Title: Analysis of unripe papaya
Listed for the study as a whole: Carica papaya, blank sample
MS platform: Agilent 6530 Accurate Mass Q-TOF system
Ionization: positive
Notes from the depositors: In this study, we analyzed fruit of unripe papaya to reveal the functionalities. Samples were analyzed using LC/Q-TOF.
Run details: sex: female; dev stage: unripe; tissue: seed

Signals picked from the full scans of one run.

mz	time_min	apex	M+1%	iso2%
264.098	2.56	1.3e3	-	-
204.995	2.57	1.7e3	-	-
111.004	2.57	1.5e3	-	-
218.136	2.59	2.2e3	-	-
169.040	2.59	1.5e3	-	-
314.104	2.59	1.4e3	-	-
242.136	2.60	3.2e3	-	-
254.970	2.60	1.7e3	-	-
136.060	2.60	1.5e3	-	-
111.010	2.62	1.7e3	-	-
189.038	2.62	1.2e3	-	-
351.170	2.63	2.1e3	-	-
307.082	2.63	2.1e3	-	-
314.099	2.64	1.8e3	-	-
142.998	2.65	1.6e3	-	-
180.086	2.65	2.0e3	-	-
313.112	2.65	1.9e3	-	-
183.047	2.65	1.2e3	-	-
97.968	2.66	3.1e3	-	-
145.050	2.66	1.6e3	-	-
226.068	2.66	1.5e3	-	-
124.043	2.66	1.4e3	-	-
128.951	2.68	1.8e3	-	-
330.057	2.68	1.6e3	-	-
275.094	2.68	3.6e3	-	-
238.067	2.69	2.8e3	-	-
276.097	2.70	1.3e3	-	-
161.972	2.70	1.2e3	-	-
247.124	2.70	2.2e3	-	-
124.050	2.71	1.2e3	-	-
148.073	2.71	1.2e3	-	-
342.136	2.71	1.6e3	-	-
247.128	2.72	1.7e3	-	-
151.949	2.72	1.6e3	-	-
113.963	2.72	1.5e3	-	-
88.932	2.73	1.2e3	-	-
128.954	2.74	1.5e3	-	-
139.967	2.74	1.2e3	-	-
158.002	2.75	2.1e3	-	-
309.127	2.76	3.1e3	24	-
